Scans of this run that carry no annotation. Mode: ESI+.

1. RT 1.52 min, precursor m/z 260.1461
100.1079 = 10%, 107.0773 = 9%, 125.0915 = 17%, 132.0999 = 22%, 135.0556 = 9%, 143.1037 = 52%, 154.9216 = 11%, 157.0476 = 10%, 160.9902 = 12%, 171.0854 = 30%, 180.0874 = 100%, 193.9898 = 10%, 198.1073 = 10%, 219.0438 = 10%, 230.1513 = 10%, 231.0777 = 13%, 243.0332 = 26%, 251.1742 = 13%

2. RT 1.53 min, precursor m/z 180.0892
107.0805 = 5%, 125.0917 = 11%, 127.0490 = 9%, 133.0249 = 8%, 135.0779 = 7%, 143.0425 = 8%, 146.9564 = 5%, 151.0740 = 10%, 155.9547 = 6%, 158.0235 = 8%, 162.0809 = 9%, 165.1040 = 10%, 168.0415 = 8%, 171.0848 = 69%, 176.9774 = 7%, 180.0896 = 100%

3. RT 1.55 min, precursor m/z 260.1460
85.0567 = 12%, 105.0313 = 12%, 109.0231 = 16%, 125.0554 = 12%, 125.0925 = 13%, 132.0952 = 11%, 139.0663 = 11%, 143.1053 = 23%, 166.9783 = 12%, 171.0835 = 76%, 177.0919 = 11%, 180.0891 = 100%, 199.0614 = 12%, 215.0197 = 15%, 218.0750 = 21%, 219.9439 = 14%, 231.0819 = 17%, 243.0349 = 17%

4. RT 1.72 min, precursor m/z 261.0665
132.0970 = 91%, 136.1035 = 70%, 143.9373 = 70%, 145.0351 = 65%, 153.1117 = 58%, 183.0975 = 46%, 183.9846 = 49%, 190.9537 = 58%, 193.0118 = 79%, 197.0158 = 46%, 199.0119 = 51%, 207.0383 = 51%, 215.0396 = 100%, 218.0792 = 93%, 231.1448 = 51%, 241.0389 = 49%, 261.0681 = 60%

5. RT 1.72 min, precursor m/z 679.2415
176.9556 = 5%, 193.8738 = 3%, 199.0655 = 3%, 303.0478 = 3%, 304.0047 = 3%, 337.1039 = 56%, 338.1092 = 13%, 365.1360 = 100%, 366.1340 = 19%, 367.1434 = 5%, 381.9737 = 3%, 401.9686 = 4%, 481.0692 = 4%, 482.0425 = 6%, 501.9863 = 4%, 558.9261 = 4%, 579.1813 = 3%, 622.0107 = 3%

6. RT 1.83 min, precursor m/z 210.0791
105.0289 = 17%, 109.0971 = 5%, 119.0806 = 5%, 145.0476 = 6%, 149.0572 = 100%, 150.0558 = 5%, 166.0828 = 3%, 167.0698 = 5%, 193.0844 = 7%

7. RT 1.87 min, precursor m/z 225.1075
99.0437 = 7%, 105.0283 = 11%, 139.0697 = 7%, 141.9576 = 7%, 150.0862 = 6%, 154.0600 = 8%, 155.9678 = 8%, 163.9298 = 11%, 183.1021 = 10%, 191.0225 = 9%, 191.0648 = 7%, 194.0864 = 8%, 195.0602 = 9%, 203.0548 = 11%, 207.0592 = 8%, 207.0981 = 12%, 223.1002 = 7%, 225.1068 = 100%

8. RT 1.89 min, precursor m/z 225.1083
99.0405 = 7%, 111.0323 = 8%, 119.9372 = 10%, 121.0649 = 8%, 123.1169 = 7%, 127.0710 = 9%, 150.0201 = 7%, 151.1142 = 13%, 162.0550 = 8%, 167.0583 = 9%, 168.0311 = 8%, 184.9612 = 10%, 189.0232 = 9%, 192.0627 = 8%, 200.9919 = 9%, 207.9794 = 15%, 221.0276 = 8%, 225.1108 = 100%

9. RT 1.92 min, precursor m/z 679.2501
123.0775 = 3%, 155.1029 = 2%, 213.1227 = 4%, 233.0871 = 3%, 262.8903 = 3%, 337.1044 = 50%, 337.2347 = 4%, 338.1141 = 8%, 339.1157 = 5%, 365.1352 = 100%, 366.1417 = 21%, 413.1167 = 2%, 426.1937 = 3%, 440.9530 = 3%, 607.8865 = 3%, 612.6524 = 3%, 675.5007 = 3%, 676.6862 = 3%

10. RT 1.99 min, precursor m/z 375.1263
149.0047 = 1%, 149.0572 = 13%, 191.0676 = 1%, 203.0447 = 2%, 231.0857 = 1%, 247.0580 = 2%, 273.0566 = 2%, 278.0972 = 1%, 283.0448 = 2%, 284.0860 = 1%, 313.1227 = 8%, 315.1046 = 3%, 325.0986 = 1%, 347.1376 = 1%, 349.0841 = 2%, 355.1064 = 1%, 357.1379 = 2%, 375.1266 = 100%

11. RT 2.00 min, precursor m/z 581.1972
147.0729 = 8%, 221.0753 = 6%, 225.0758 = 6%, 243.0896 = 6%, 256.0639 = 6%, 267.1204 = 10%, 267.1562 = 7%, 275.0557 = 9%, 303.0840 = 100%, 304.0876 = 25%, 307.0799 = 6%, 337.1057 = 26%, 338.1087 = 13%, 365.1296 = 7%, 389.1543 = 6%, 435.1288 = 30%, 461.1228 = 7%, 489.0547 = 6%

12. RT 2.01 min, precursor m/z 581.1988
151.0402 = 6%, 163.0359 = 6%, 185.0409 = 5%, 265.1429 = 5%, 267.1194 = 9%, 267.1519 = 5%, 268.1263 = 12%, 287.0445 = 6%, 289.0728 = 6%, 301.0710 = 9%, 303.0852 = 100%, 304.0856 = 14%, 304.1273 = 5%, 307.0710 = 6%, 337.1050 = 8%, 365.1348 = 7%, 424.0094 = 5%, 435.1265 = 17%

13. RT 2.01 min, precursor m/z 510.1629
139.0348 = 11%, 139.0670 = 10%, 151.0368 = 12%, 181.0472 = 9%, 182.0211 = 11%, 202.0704 = 13%, 235.0632 = 10%, 247.0969 = 9%, 301.1818 = 9%, 303.0869 = 100%, 304.0874 = 14%, 337.1068 = 29%, 338.1134 = 9%, 362.9786 = 12%, 384.9592 = 9%, 406.0090 = 10%, 428.1693 = 11%, 435.1220 = 25%

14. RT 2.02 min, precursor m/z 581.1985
123.0393 = 4%, 139.0417 = 4%, 163.0350 = 4%, 247.0434 = 5%, 267.1178 = 12%, 287.0551 = 5%, 289.0699 = 6%, 303.0859 = 100%, 304.0908 = 26%, 305.0946 = 5%, 337.1053 = 11%, 338.1083 = 5%, 365.1355 = 5%, 409.0938 = 6%, 435.1310 = 20%, 436.1249 = 7%, 579.1742 = 6%, 581.2066 = 5%

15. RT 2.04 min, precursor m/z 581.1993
139.0357 = 5%, 151.0363 = 5%, 163.0340 = 7%, 267.1186 = 9%, 267.1565 = 4%, 271.0571 = 4%, 275.0557 = 4%, 287.0496 = 5%, 289.0714 = 6%, 291.0836 = 7%, 303.0291 = 5%, 303.0848 = 100%, 304.0917 = 23%, 305.0944 = 4%, 337.1046 = 6%, 404.9533 = 4%, 427.1022 = 5%, 435.1302 = 31%

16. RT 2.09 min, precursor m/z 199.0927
99.0434 = 8%, 99.0713 = 12%, 111.0421 = 7%, 128.9468 = 7%, 135.0456 = 8%, 137.0955 = 9%, 139.0701 = 6%, 153.0782 = 7%, 153.0974 = 6%, 159.0221 = 7%, 178.9956 = 8%, 181.0840 = 17%, 182.0794 = 9%, 182.1000 = 9%, 183.0990 = 9%, 188.0534 = 8%, 189.0410 = 16%, 199.0936 = 100%

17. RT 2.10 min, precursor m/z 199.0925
97.0591 = 9%, 105.0288 = 6%, 121.0667 = 7%, 135.0764 = 6%, 155.1056 = 7%, 158.9508 = 10%, 181.0865 = 21%, 183.1046 = 11%, 199.0930 = 100%

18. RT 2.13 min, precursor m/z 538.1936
123.0439 = 1%, 151.0378 = 1%, 223.0955 = 1%, 225.1083 = 5%, 254.0893 = 1%, 283.1606 = 1%, 291.0879 = 2%, 303.0847 = 34%, 304.0890 = 3%, 316.0800 = 1%, 323.0753 = 1%, 337.1044 = 100%, 338.1073 = 19%, 339.1065 = 2%, 339.1384 = 1%, 340.1188 = 1%, 435.1372 = 5%, 436.1337 = 2%

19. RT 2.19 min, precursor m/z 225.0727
109.0952 = 7%, 113.0575 = 6%, 119.0537 = 6%, 123.0758 = 11%, 154.0358 = 8%, 156.0743 = 10%, 167.0710 = 11%, 167.1075 = 10%, 181.9516 = 7%, 183.0600 = 7%, 186.0521 = 7%, 189.1261 = 9%, 203.0323 = 6%, 207.0896 = 8%, 209.0629 = 6%, 209.1409 = 11%, 214.0780 = 8%, 225.0735 = 100%

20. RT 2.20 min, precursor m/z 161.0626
121.0981 = 3%, 125.0883 = 3%, 139.0278 = 4%, 139.0483 = 11%, 143.0679 = 5%, 144.0689 = 2%, 146.0457 = 5%, 148.0501 = 2%, 161.0624 = 100%

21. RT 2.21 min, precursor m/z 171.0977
101.0188 = 11%, 110.0266 = 5%, 125.0911 = 11%, 130.0053 = 6%, 131.9997 = 5%, 138.0572 = 10%, 139.0353 = 6%, 141.0477 = 6%, 142.0568 = 25%, 143.1095 = 7%, 147.0418 = 5%, 150.0147 = 6%, 153.0839 = 12%, 161.0590 = 8%, 163.0377 = 9%, 169.0472 = 10%, 171.0991 = 100%

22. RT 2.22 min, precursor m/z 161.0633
105.0263 = 4%, 125.0571 = 4%, 134.0684 = 4%, 138.0431 = 5%, 139.0493 = 8%, 139.9800 = 3%, 143.0804 = 5%, 143.1211 = 2%, 161.0630 = 100%

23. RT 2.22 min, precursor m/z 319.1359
140.1433 = 7%, 144.9556 = 6%, 151.0617 = 7%, 171.0817 = 6%, 189.0739 = 7%, 195.0651 = 7%, 200.0223 = 7%, 215.0221 = 7%, 232.0356 = 8%, 234.0579 = 6%, 257.1178 = 10%, 263.1273 = 7%, 268.2936 = 7%, 281.0594 = 6%, 283.0861 = 6%, 303.1230 = 9%, 317.1227 = 13%, 319.1369 = 100%

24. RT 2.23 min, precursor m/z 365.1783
134.0889 = 2%, 143.0738 = 1%, 162.0454 = 2%, 182.0520 = 2%, 185.0785 = 2%, 189.0647 = 1%, 221.0750 = 2%, 231.0180 = 2%, 241.9932 = 1%, 249.0234 = 2%, 258.0730 = 1%, 275.0763 = 2%, 319.0354 = 2%, 329.1240 = 2%, 347.1329 = 4%, 347.1683 = 28%, 348.1757 = 5%, 365.1795 = 100%

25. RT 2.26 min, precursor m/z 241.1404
93.0537 = 5%, 99.0393 = 5%, 109.0597 = 6%, 125.0620 = 6%, 140.0528 = 5%, 149.0860 = 8%, 159.0662 = 6%, 177.1259 = 5%, 181.0840 = 7%, 191.0531 = 5%, 207.1405 = 10%, 211.0235 = 6%, 212.1680 = 6%, 219.0275 = 5%, 219.0540 = 7%, 221.1134 = 5%, 223.1376 = 6%, 241.1407 = 100%

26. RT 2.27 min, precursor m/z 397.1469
113.0707 = 5%, 127.0790 = 5%, 183.0304 = 5%, 185.0798 = 11%, 195.1010 = 6%, 203.1206 = 6%, 223.0941 = 5%, 233.1176 = 6%, 235.0914 = 8%, 239.0664 = 7%, 249.0032 = 5%, 309.0515 = 7%, 320.1287 = 6%, 337.1043 = 5%, 352.0652 = 5%, 359.1199 = 6%, 395.1353 = 6%, 397.1472 = 100%

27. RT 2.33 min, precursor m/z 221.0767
81.0237 = 4%, 93.0645 = 4%, 124.9913 = 6%, 133.0572 = 4%, 149.0591 = 7%, 163.0876 = 5%, 175.1070 = 4%, 180.0708 = 5%, 181.1252 = 6%, 186.1216 = 4%, 202.0468 = 6%, 202.0880 = 4%, 203.0546 = 4%, 203.0985 = 6%, 205.0432 = 4%, 206.0495 = 5%, 207.0026 = 4%, 221.0778 = 100%

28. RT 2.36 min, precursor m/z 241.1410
99.0775 = 4%, 109.0967 = 4%, 118.0910 = 5%, 126.0524 = 29%, 139.9985 = 4%, 165.0882 = 7%, 171.0623 = 4%, 199.0827 = 5%, 200.9123 = 6%, 201.0724 = 4%, 208.0181 = 6%, 209.0817 = 4%, 212.0921 = 6%, 215.0681 = 5%, 223.0461 = 4%, 223.0963 = 4%, 223.1342 = 5%, 241.1402 = 100%

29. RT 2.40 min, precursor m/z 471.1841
181.0474 = 5%, 209.0789 = 9%, 210.0824 = 10%, 235.0945 = 6%, 246.0686 = 6%, 259.0836 = 5%, 261.0668 = 5%, 261.1066 = 8%, 277.1092 = 7%, 282.1403 = 10%, 283.1133 = 37%, 283.1502 = 71%, 284.1144 = 6%, 284.1404 = 8%, 285.1668 = 5%, 469.1656 = 14%, 469.2079 = 10%, 471.1836 = 100%

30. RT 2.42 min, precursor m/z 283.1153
79.0493 = 8%, 115.0699 = 9%, 125.0469 = 9%, 187.0953 = 12%, 187.1118 = 12%, 206.0940 = 9%, 217.0996 = 9%, 237.1368 = 10%, 241.0148 = 9%, 246.7435 = 9%, 259.0265 = 34%, 264.1226 = 8%, 265.1389 = 75%, 266.1571 = 20%, 267.1548 = 12%, 268.0786 = 13%, 281.1316 = 42%, 283.1142 = 100%

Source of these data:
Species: Homo sapiens
Mass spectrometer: maXis
Material: skin
Clinical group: healthy
Study: DrugMetabolism
